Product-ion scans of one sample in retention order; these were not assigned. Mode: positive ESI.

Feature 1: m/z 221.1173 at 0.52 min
221.1154  100, 161.0962  65, 175.1118  63, 203.1060  46, 133.1012  37,
179.1063  35, 165.0549  28, 175.0753  26, 119.0855  26, 137.0600  26,
147.1169  25, 105.0699  24, 147.0810  23, 203.0698  21, 157.1018  20,
161.0598  20, 161.1328  18, 90.9768  15, 133.0649  14, 107.0858  14,
175.1487  13, 109.1011  13, 193.1228  13, 203.1434  13, 193.0862  12,
143.0857  12, 109.0649  12, 163.0755  12

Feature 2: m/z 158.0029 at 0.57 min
125.0026  100, 97.0077  40, 106.9920  37, 78.9972  6, 130.0169  5

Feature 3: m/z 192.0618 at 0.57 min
128.0191  100, 146.0297  21, 100.0243  16, 105.0032  9, 110.0086  8,
118.0348  6, 151.0352  5

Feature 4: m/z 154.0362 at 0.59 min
149.0082  100, 131.0202  66, 140.0027  55, 130.0167  52, 102.0220  43,
107.0009  35, 103.0252  23, 138.0005  21, 120.0325  14, 130.9979  14,
149.0305  12, 88.9903  11, 148.0271  10, 125.0114  8, 100.0244  8,
128.9951  8, 108.0035  7, 121.0361  7, 84.0114  5, 113.0093  5,
101.0252  5, 112.0063  4, 125.9922  4

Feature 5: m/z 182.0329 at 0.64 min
136.0010  100, 117.9904  89, 159.0171  12, 141.0064  11, 99.9798  6

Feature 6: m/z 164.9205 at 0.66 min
164.9204  100, 101.0252  75, 100.0244  32, 119.0359  32, 118.0350  15,
142.0351  8, 83.0145  7, 119.0191  5, 124.0417  5, 82.0139  4,
142.0522  3

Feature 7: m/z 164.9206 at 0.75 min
164.9205  100, 101.0252  27, 119.0359  13, 100.0244  12, 118.0350  5,
142.0351  3, 83.0146  3, 119.0191  2, 119.0856  2, 124.0419  2,
82.0138  1

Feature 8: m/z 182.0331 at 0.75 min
136.0011  100, 117.9905  88, 159.0171  13, 141.0064  11, 99.9798  6

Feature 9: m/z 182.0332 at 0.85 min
136.0012  100, 117.9905  77, 159.0144  24, 141.0064  9, 156.9971  4,
99.9797  4

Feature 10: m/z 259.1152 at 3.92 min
259.1149  100, 181.0860  6, 223.0964  5, 86.0966  5, 195.1016  4,
121.0648  4, 135.0802  4, 163.0756  4, 177.0909  4, 139.0755  4,
153.0908  4, 213.1284  4, 109.0649  4, 131.0855  4, 97.0648  4,
95.0492  4, 167.0704  4, 185.0948  3, 93.0700  3, 99.0441  3,
199.1126  3, 107.0857  3, 111.0807  3, 157.1016  3, 143.0858  3,
213.0700  3, 149.0965  3, 121.1011  3

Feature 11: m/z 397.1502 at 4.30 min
379.1402  100, 333.1347  90, 315.1233  86, 397.1556  77, 361.1271  69,
273.1129  61, 287.1288  59, 365.1336  50, 245.1171  50, 319.1207  49,
269.1176  48, 351.1461  47, 301.1089  46, 255.1019  45, 227.1069  43,
231.1012  42, 215.1070  42, 241.1230  40, 213.0916  39, 203.1068  39,
187.1121  38, 229.1225  38, 291.1248  37, 173.0966  37, 343.1184  37,
185.0965  36, 305.1034  34, 217.0863  34

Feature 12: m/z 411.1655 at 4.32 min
393.1604  100, 329.1391  85, 375.1476  85, 347.1507  81, 347.1141  71,
287.1286  65, 393.1192  64, 379.1526  57, 329.1027  56, 301.1080  55,
315.1241  53, 269.1174  51, 319.1200  51, 241.1228  50, 227.1071  49,
301.1442  49, 283.1328  47, 333.1370  47, 357.1346  47, 273.1127  46,
365.1635  46, 173.0961  46, 287.0928  44, 257.1173  43, 201.0912  43,
365.1231  42, 255.1018  42, 215.1073  42

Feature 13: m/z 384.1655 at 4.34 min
349.1290  100, 367.1387  94, 87.0443  92, 103.0391  88, 384.1682  73,
303.1230  65, 366.1565  64, 331.1182  61, 89.0598  59, 321.1325  55,
348.1486  39, 366.1195  38, 133.0862  36, 349.1662  36, 306.1357  33,
331.1551  33, 285.1131  32, 257.1177  30, 131.0703  30, 285.1493  28,
320.1195  28, 352.1407  28, 320.1504  28, 334.1298  26, 215.1081  26,
366.1931  25, 275.1285  24, 261.1124  24

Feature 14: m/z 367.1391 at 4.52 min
367.1442  100, 349.1319  99, 303.1243  86, 331.1188  66, 173.0812  66,
335.1233  60, 321.1350  59, 349.1712  54, 275.1290  53, 257.1171  50,
229.1225  47, 331.1555  47, 285.1130  45, 215.1067  45, 289.1093  44,
243.1013  44, 285.1491  41, 201.0911  37, 173.0966  37, 335.1613  36,
157.1013  34, 187.1119  34, 155.0705  33, 171.1169  32, 203.1066  32,
243.1384  32, 199.1119  32, 271.0969  31

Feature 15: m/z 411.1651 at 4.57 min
393.1621  100, 329.1391  84, 347.1504  79, 375.1454  72, 411.1698  70,
287.1285  63, 315.1237  61, 347.1139  55, 269.1174  55, 241.1226  52,
357.1345  50, 301.1078  49, 333.1361  49, 227.1070  47, 215.1070  46,
301.1440  45, 273.1131  44, 229.1223  44, 283.1335  43, 109.0650  41,
255.1021  39, 189.0911  39, 201.0912  38, 311.1284  37, 95.0493  37,
213.0915  37, 245.1169  37, 154.0865  37

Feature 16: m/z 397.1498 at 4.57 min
333.1342  100, 379.1391  98, 361.1298  82, 315.1234  71, 397.1539  64,
287.1286  64, 273.1130  59, 351.1464  56, 301.1079  55, 319.1203  52,
269.1176  52, 245.1173  51, 231.1017  47, 227.1072  45, 365.1334  44,
255.1025  44, 241.1226  41, 215.1072  40, 343.1181  40, 213.0914  40,
199.1119  39, 173.0961  39, 291.1243  38, 347.1164  38, 185.0961  38,
109.0649  37, 259.0960  37, 89.0598  37

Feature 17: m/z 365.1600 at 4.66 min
347.1536  100, 333.1445  89, 301.1444  79, 329.1394  61, 319.1557  54,
347.1138  54, 283.1334  50, 301.1105  49, 227.1068  47, 287.1300  47,
255.1385  46, 319.1187  43, 273.1163  43, 157.1013  42, 241.1224  41,
213.1277  40, 259.1336  36, 245.1164  36, 231.1010  36, 199.1119  34,
333.1059  34, 213.0918  34, 173.0963  33, 273.1501  33, 215.1063  33,
185.0959  32, 305.1452  32, 171.1170  32

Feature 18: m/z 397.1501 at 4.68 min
379.1363  100, 333.1340  96, 397.1531  87, 315.1232  81, 273.1126  74,
361.1288  74, 287.1283  63, 301.1079  59, 351.1455  59, 245.1172  59,
227.1073  59, 319.1194  58, 255.1018  54, 315.1596  49, 231.1013  46,
343.1177  45, 203.1069  45, 361.1659  45, 109.0648  45, 229.1229  45,
241.1232  44, 259.1333  44, 173.0959  43, 291.1236  43, 259.0973  43,
305.1396  42, 199.1120  41, 269.1178  41

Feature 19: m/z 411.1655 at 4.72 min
393.1604  100, 347.1503  98, 329.1389  90, 375.1453  83, 411.1689  75,
287.1284  66, 315.1237  65, 333.1359  61, 269.1176  59, 301.1444  59,
227.1074  54, 241.1229  53, 301.1086  49, 273.1128  49, 379.1501  48,
173.0963  47, 283.1335  47, 357.1344  46, 365.1646  46, 215.1072  46,
201.0914  46, 347.1133  45, 109.0649  44, 259.0962  44, 243.1018  43,
231.1016  43, 255.1021  42, 229.1223  42

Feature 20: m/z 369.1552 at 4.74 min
351.1460  100, 333.1340  91, 305.1392  80, 287.1283  74, 259.1337  64,
245.1170  59, 291.1246  56, 273.1125  53, 217.1223  51, 231.1012  48,
203.1069  47, 337.1380  47, 217.0863  45, 227.1070  42, 315.1230  42,
213.0917  41, 173.0961  40, 189.0910  39, 277.1098  39, 109.0649  39,
241.1230  39, 161.0963  38, 89.0599  37, 159.0807  36, 219.1016  35,
185.0962  35, 199.1121  35, 305.1068  35

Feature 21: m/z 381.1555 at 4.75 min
363.1471  100, 349.1396  96, 317.1390  85, 381.1584  75, 345.1343  74,
299.1281  68, 271.1333  65, 257.1175  57, 335.1509  56, 303.1250  52,
229.1224  52, 215.1070  49, 243.1026  43, 243.1378  41, 285.1130  40,
321.1376  39, 239.1073  38, 201.0911  38, 289.1449  38, 211.1120  37,
173.0963  37, 345.1708  36, 157.1015  35, 243.0796  35, 187.1117  34,
171.1170  33, 253.1234  33, 275.1289  32

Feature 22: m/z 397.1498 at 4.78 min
365.1337  100, 333.1342  70, 361.1289  68, 379.1360  66, 315.1231  61,
273.1127  58, 397.1526  58, 287.1284  55, 301.1078  47, 351.1455  46,
319.1203  45, 245.1175  38, 229.1226  38, 231.1019  37, 215.1070  36,
173.0962  36, 213.0918  35, 315.1597  35, 203.1067  34, 255.1020  34,
227.1074  34, 291.1242  32, 361.1667  32, 269.1175  32, 241.1225  32,
259.0958  32, 199.1118  31, 201.0911  30

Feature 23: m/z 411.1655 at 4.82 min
393.1592  100, 375.1461  99, 329.1389  94, 347.1504  93, 287.1283  84,
411.1692  84, 269.1177  67, 241.1229  64, 333.1353  63, 301.1440  63,
315.1234  62, 227.1077  59, 357.1342  55, 283.1335  53, 273.1127  53,
173.0966  51, 109.0650  51, 365.1619  51, 379.1480  50, 189.0913  50,
231.1016  49, 347.1143  49, 199.1118  48, 215.1069  48, 255.1026  48,
259.0959  47, 243.1013  47, 245.1169  46

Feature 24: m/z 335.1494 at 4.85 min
303.1342  100, 317.1418  95, 271.1338  74, 229.1218  67, 275.1352  59,
289.1451  58, 243.1371  53, 157.1013  48, 215.1065  47, 299.1290  46,
171.1169  43, 257.1193  42, 183.1168  41, 289.1084  39, 187.1116  39,
201.1273  38, 317.1049  37, 173.0963  37, 291.1698  36, 225.1277  36,
201.0905  35, 253.1229  34, 159.1168  33, 211.1119  33, 145.1013  33,
317.1796  33, 109.0649  31, 229.0856  31

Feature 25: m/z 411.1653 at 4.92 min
411.1685  100, 393.1563  90, 347.1495  89, 375.1433  87, 287.1283  86,
329.1388  81, 333.1350  70, 315.1235  69, 241.1229  64, 227.1075  60,
269.1176  60, 301.1440  59, 283.1330  54, 273.1131  52, 357.1339  51,
215.1070  51, 379.1482  48, 255.1384  46, 109.0650  46, 229.1229  45,
245.1177  44, 301.1081  43, 259.1334  43, 365.1640  42, 203.1070  42,
213.0916  41, 255.1022  41, 287.0927  41

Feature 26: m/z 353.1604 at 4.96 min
267.1860  100, 335.1512  90, 353.1648  83, 289.1441  80, 317.1392  64,
229.1222  57, 271.1335  55, 243.1382  48, 275.1291  48, 215.1070  47,
289.1088  46, 321.1442  45, 173.0963  43, 335.1133  43, 307.1554  42,
247.1334  40, 261.1137  40, 187.1117  40, 201.0911  40, 257.1175  38,
229.0862  37, 189.0913  37, 307.1187  37, 243.1016  36, 145.1014  35,
201.1275  34, 247.0972  34, 203.1067  33

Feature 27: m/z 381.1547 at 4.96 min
363.1467  100, 381.1583  88, 317.1395  85, 345.1342  69, 271.1335  65,
299.1285  64, 303.1248  53, 335.1511  52, 257.1176  52, 349.1368  50,
229.1222  46, 215.1067  45, 289.1444  44, 285.1129  42, 243.1012  41,
275.1285  40, 201.0910  39, 171.1168  37, 157.1014  37, 243.1382  37,
305.1495  36, 173.0964  36, 363.1864  33, 185.0964  33, 189.0910  33,
345.1710  32, 109.0649  32, 203.1066  31

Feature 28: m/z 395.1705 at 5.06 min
377.1622  100, 395.1746  96, 359.1500  84, 331.1546  80, 313.1439  68,
299.1279  52, 271.1329  50, 377.1228  50, 349.1288  47, 285.1490  46,
215.1070  46, 257.1177  45, 331.1186  45, 363.1558  44, 303.1247  44,
317.1401  43, 229.1219  43, 243.1013  42, 285.1128  41, 187.1118  41,
201.0908  41, 253.1230  40, 243.1378  40, 341.1387  39, 267.1378  38,
211.1122  37, 271.0975  37, 225.1276  37

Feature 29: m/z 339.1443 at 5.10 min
275.1281  100, 321.1341  99, 303.1228  83, 261.1127  79, 339.1479  79,
215.1068  77, 293.1391  71, 229.1223  67, 173.0961  63, 233.1168  60,
201.0911  57, 187.1118  56, 303.1593  55, 247.1325  54, 257.1174  53,
219.1008  50, 89.0598  49, 145.1012  49, 159.1169  47, 243.1014  46,
321.1725  46, 159.0804  46, 157.1012  45, 149.0962  44, 119.0855  44,
203.1066  43, 177.0909  43, 205.1221  41

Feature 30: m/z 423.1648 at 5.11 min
423.1678  100, 405.1549  80, 359.1497  67, 387.1412  55, 341.1386  52,
313.1441  48, 377.1618  43, 345.1351  42, 299.1283  42, 253.1227  41,
281.1172  41, 285.1131  40, 271.1331  38, 391.1487  36, 239.1069  36,
327.1232  35, 257.1169  34, 317.1394  33, 215.1068  33, 211.1122  33,
109.0649  32, 241.1229  31, 363.1487  31, 373.1320  31, 331.1564  30,
95.0492  29, 225.1276  29, 255.1380  28

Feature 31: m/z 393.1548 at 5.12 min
393.1573  100, 89.0598  66, 329.1389  62, 375.1460  60, 347.1502  50,
283.1332  42, 241.1222  40, 301.1445  39, 357.1335  39, 287.1286  38,
269.1175  36, 315.1248  36, 311.1280  35, 133.0859  34, 227.1066  34,
375.1863  31, 361.1391  30, 255.1011  29, 297.0847  28, 333.1372  27,
357.1722  27, 157.1012  26, 199.1116  26, 255.1375  26, 269.1534  24,
171.1168  23, 329.1754  23, 229.1218  23

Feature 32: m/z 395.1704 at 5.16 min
377.1631  100, 395.1762  96, 331.1562  73, 359.1504  72, 313.1448  69,
271.1341  62, 317.1406  53, 363.1552  47, 331.1208  46, 285.1499  46,
229.1222  46, 299.1294  45, 243.1377  43, 377.1237  41, 257.1165  40,
215.1068  40, 349.1300  39, 211.1120  39, 349.1665  39, 303.1262  38,
271.0986  37, 201.0906  36, 157.1013  36, 203.1068  36, 317.1040  35,
267.1391  35, 243.1008  35, 285.1140  34

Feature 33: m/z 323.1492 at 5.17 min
305.1399  100, 259.1334  93, 291.1340  88, 277.1441  68, 217.1224  64,
245.1163  60, 203.1062  60, 287.1286  57, 231.1377  56, 189.0912  54,
171.1168  52, 161.0961  49, 305.1767  48, 199.1118  47, 145.1015  47,
173.0961  46, 119.0857  45, 157.1014  44, 231.1001  44, 217.0855  43,
287.1646  43, 241.1229  43, 133.1014  41, 305.1031  41, 175.1115  41,
263.1312  40, 159.1170  39, 213.1274  39

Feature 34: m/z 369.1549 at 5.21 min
351.1452  100, 305.1388  94, 287.1281  79, 245.1173  70, 333.1336  70,
259.1333  62, 273.1125  60, 291.1234  59, 231.1017  57, 369.1588  52,
203.1066  50, 217.1223  48, 231.1377  42, 173.0960  42, 161.0963  41,
189.0912  40, 227.1075  40, 263.1283  39, 175.0753  38, 277.1440  38,
157.1014  37, 323.1494  37, 159.0805  37, 213.0917  36, 159.1170  36,
109.0649  36, 315.1229  36, 201.0911  35

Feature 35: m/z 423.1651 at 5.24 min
423.1694  100, 405.1537  92, 359.1498  64, 387.1433  54, 299.1282  54,
345.1351  54, 327.1231  52, 175.0754  49, 377.1611  48, 313.1438  47,
271.1331  45, 341.1386  42, 391.1471  39, 257.1174  38, 387.1828  36,
285.1128  35, 281.1178  35, 253.1234  34, 109.0649  34, 341.1758  32,
239.1075  32, 211.1125  32, 363.1462  31, 215.1069  31, 157.1011  31,
241.1228  29, 213.0918  29, 295.1333  28

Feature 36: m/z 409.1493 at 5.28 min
409.1457  100, 391.1372  46, 345.1311  43, 261.1318  41, 327.1568  39,
391.1750  36, 363.1421  36, 331.1159  35, 257.1170  34, 299.1258  33,
285.1101  33, 373.1628  32, 345.1685  30, 215.1068  29, 373.1255  29,
303.1214  28, 271.1311  28, 285.1461  27, 327.1210  27, 241.1222  27,
135.0804  27, 243.1020  27, 229.1225  27, 239.1079  25, 227.1073  25,
313.1414  25, 267.1361  25, 213.1272  25

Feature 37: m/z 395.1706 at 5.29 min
377.1618  100, 331.1547  88, 395.1734  87, 359.1495  82, 317.1396  62,
313.1438  61, 271.1331  60, 285.1488  55, 229.1223  50, 299.1285  48,
349.1667  48, 215.1069  48, 257.1177  47, 303.1241  43, 363.1521  43,
211.1122  40, 225.1276  39, 331.1194  39, 377.1230  39, 157.1014  38,
289.1435  37, 201.0910  37, 243.1384  37, 109.0649  37, 199.1118  36,
173.0961  35, 159.0804  34, 341.1384  34

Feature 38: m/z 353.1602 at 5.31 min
289.1441  100, 335.1202  98, 353.1635  90, 317.1388  87, 335.1509  84,
229.1217  75, 271.1331  67, 243.1381  66, 275.0987  63, 215.1068  63,
275.1292  62, 173.0961  61, 247.1327  58, 257.0910  57, 307.1552  57,
187.1118  52, 321.1433  52, 159.1170  49, 201.0907  49, 257.1181  48,
145.1012  48, 201.1277  48, 307.1198  46, 161.0961  46, 289.1100  46,
243.1012  45, 159.0807  45, 157.1014  45

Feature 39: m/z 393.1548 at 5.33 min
393.1575  100, 375.1455  55, 329.1393  48, 347.1501  40, 301.1442  35,
283.1332  33, 315.1236  32, 357.1336  31, 375.1838  31, 241.1222  30,
287.1285  29, 333.1368  29, 269.1174  27, 311.1280  26, 227.1067  25,
255.1382  24, 329.1756  24, 297.1122  23, 199.1118  22, 361.1357  21,
357.1706  21, 311.1644  20, 255.1023  20, 285.1489  20, 201.0910  19,
171.1167  19, 157.1013  18, 173.0961  18

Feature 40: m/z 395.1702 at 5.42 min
377.1609  100, 331.1547  85, 359.1496  75, 313.1440  74, 395.1738  74,
285.1489  57, 271.1333  57, 349.1657  54, 317.1389  53, 229.1224  49,
299.1281  49, 257.1177  46, 215.1070  41, 289.1439  40, 243.1382  39,
253.1229  38, 173.0959  37, 363.1533  36, 185.0963  35, 303.1249  34,
303.1601  34, 157.1012  34, 227.1072  34, 231.1011  32, 109.0649  32,
271.0970  32, 201.0912  32, 211.1123  32

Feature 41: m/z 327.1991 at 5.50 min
327.2021  100, 249.1122  62, 203.1067  52, 263.1282  47, 89.0598  45,
309.1338  45, 141.0370  44, 189.0911  42, 231.1015  41, 145.1012  38,
309.1903  35, 277.1068  35, 161.0961  34, 133.1011  33, 119.0856  33,
117.0910  32, 291.1231  30, 221.1165  30, 217.0863  29, 121.1012  29,
245.1171  29, 131.0854  29, 159.1169  28, 217.1221  28, 107.0856  28,
207.1010  27, 97.0107  27, 133.0861  26

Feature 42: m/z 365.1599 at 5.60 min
365.1624  100, 347.1502  79, 301.1439  69, 319.1548  51, 241.1226  48,
329.1384  45, 273.1486  41, 259.1333  41, 287.1283  40, 255.1381  35,
283.1330  34, 227.1071  33, 199.1118  32, 213.1272  31, 305.1401  31,
269.1175  31, 171.1167  31, 231.1377  29, 157.1013  28, 273.1133  28,
217.1221  27, 213.0913  26, 333.1425  26, 329.1754  25, 347.1869  25,
161.0960  24, 145.1011  24, 245.1167  24

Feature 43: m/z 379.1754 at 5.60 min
379.1790  100, 361.1661  86, 315.1595  74, 207.1573  72, 343.1542  60,
361.1280  51, 255.1380  48, 297.1483  48, 315.1231  43, 333.1707  43,
301.1437  42, 227.1067  42, 287.1284  42, 333.1333  40, 283.1329  38,
241.1225  37, 213.1270  34, 273.1128  34, 269.1537  34, 301.1078  33,
273.1486  32, 157.1012  32, 187.1120  31, 215.1068  31, 255.1019  30,
231.1015  30, 229.1222  29, 171.1169  29

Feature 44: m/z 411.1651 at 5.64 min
347.1495  100, 333.1340  94, 411.1623  93, 393.1524  88, 315.1231  88,
287.1281  78, 375.1436  77, 227.1073  74, 273.1125  73, 329.1387  70,
301.1439  68, 269.1176  66, 241.1231  66, 259.1328  62, 361.1297  62,
215.1069  61, 365.1609  61, 173.0959  59, 119.0855  57, 157.1012  57,
199.1120  56, 245.1168  55, 189.0911  55, 255.1018  54, 243.1385  53,
231.1013  52, 351.1453  51, 203.1064  51

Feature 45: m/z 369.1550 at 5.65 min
351.1447  100, 305.1387  99, 245.1172  89, 273.1123  85, 291.1233  82,
333.1335  80, 231.1019  68, 217.1226  63, 287.1280  62, 323.1485  59,
203.1065  58, 189.0908  58, 259.1331  57, 319.1187  53, 180.0653  52,
259.0969  51, 161.0964  51, 231.1377  51, 173.0962  49, 159.1170  49,
227.1075  48, 187.1118  46, 199.1118  46, 109.0649  46, 185.0962  45,
263.1268  45, 119.0855  45, 213.0914  44

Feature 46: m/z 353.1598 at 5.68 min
335.1509  100, 317.1386  92, 289.1436  89, 353.1623  79, 229.1224  71,
275.1282  61, 271.1329  58, 215.1069  55, 243.1381  54, 187.1118  53,
307.1545  53, 257.1174  51, 247.1327  42, 173.0963  41, 293.1392  39,
201.0911  38, 119.0856  36, 159.1171  36, 157.1013  36, 203.1070  35,
233.1170  35, 201.1279  35, 187.0751  34, 159.0806  33, 177.0912  33,
261.1133  32, 261.1491  32, 145.1013  32

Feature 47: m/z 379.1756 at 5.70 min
379.1783  100, 361.1661  96, 315.1597  77, 343.1548  65, 297.1488  56,
301.1442  54, 255.1382  48, 361.1279  46, 287.1287  46, 269.1536  44,
315.1233  42, 241.1227  42, 333.1337  42, 333.1707  41, 273.1128  40,
213.1272  38, 283.1332  37, 171.1167  36, 319.1559  35, 255.1022  35,
213.0914  35, 269.1176  35, 227.1070  35, 229.1222  34, 273.1485  34,
173.0960  34, 199.1116  34, 215.1070  33

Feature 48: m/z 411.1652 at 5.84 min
393.1507  100, 287.1282  91, 315.1228  91, 347.1495  87, 333.1338  81,
227.1073  71, 375.1440  68, 119.0856  67, 329.1384  62, 273.1125  61,
241.1225  59, 269.1176  59, 379.1417  57, 301.1438  57, 361.1292  55,
199.1117  55, 213.0915  53, 255.1384  52, 217.0863  52, 189.0912  51,
245.1174  51, 137.0962  51, 351.1452  51, 301.1075  51, 157.1013  51,
109.0649  51, 375.1824  50, 161.0959  50

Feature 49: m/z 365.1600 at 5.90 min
365.1622  100, 347.1500  80, 110.0965  73, 301.1440  70, 319.1546  48,
287.1283  48, 329.1382  45, 259.1328  42, 241.1227  41, 255.1384  40,
171.1170  38, 199.1120  37, 227.1072  37, 157.1014  35, 347.1873  35,
273.1489  34, 213.1273  34, 135.0805  33, 245.1171  32, 305.1396  32,
173.0962  32, 89.0598  32, 329.1755  32, 283.1334  31, 217.1221  31,
107.0856  30, 145.1014  30, 159.1171  29

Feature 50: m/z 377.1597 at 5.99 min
377.1633  100, 90.0550  49, 359.1495  45, 313.1436  36, 331.1542  35,
299.1283  28, 271.1332  27, 285.1488  24, 341.1384  22, 243.1379  22,
267.1382  21, 317.1399  21, 225.1278  21, 253.1229  20, 211.1119  20,
359.1878  19, 229.1226  19, 183.1167  18, 95.0856  17, 119.0856  17,
173.0964  17, 215.1056  16, 345.1398  16, 257.1161  16, 93.0700  16,
313.1797  15, 107.0856  15, 171.1167  15

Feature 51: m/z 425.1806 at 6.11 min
329.1389  100, 347.1498  88, 301.1434  87, 107.0856  86, 389.1559  78,
287.1284  77, 407.1684  77, 361.1651  74, 283.1326  74, 227.1075  72,
269.1174  72, 173.0964  71, 109.0648  71, 315.1234  70, 215.1076  70,
241.1233  69, 119.0855  66, 273.1124  64, 301.1075  64, 229.1227  64,
375.1469  63, 315.1595  62, 177.0911  61, 203.1066  61, 393.1587  59,
243.1384  59, 357.1335  58, 163.0752  58

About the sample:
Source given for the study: environmental samples
Mass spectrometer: Q Exactive
Study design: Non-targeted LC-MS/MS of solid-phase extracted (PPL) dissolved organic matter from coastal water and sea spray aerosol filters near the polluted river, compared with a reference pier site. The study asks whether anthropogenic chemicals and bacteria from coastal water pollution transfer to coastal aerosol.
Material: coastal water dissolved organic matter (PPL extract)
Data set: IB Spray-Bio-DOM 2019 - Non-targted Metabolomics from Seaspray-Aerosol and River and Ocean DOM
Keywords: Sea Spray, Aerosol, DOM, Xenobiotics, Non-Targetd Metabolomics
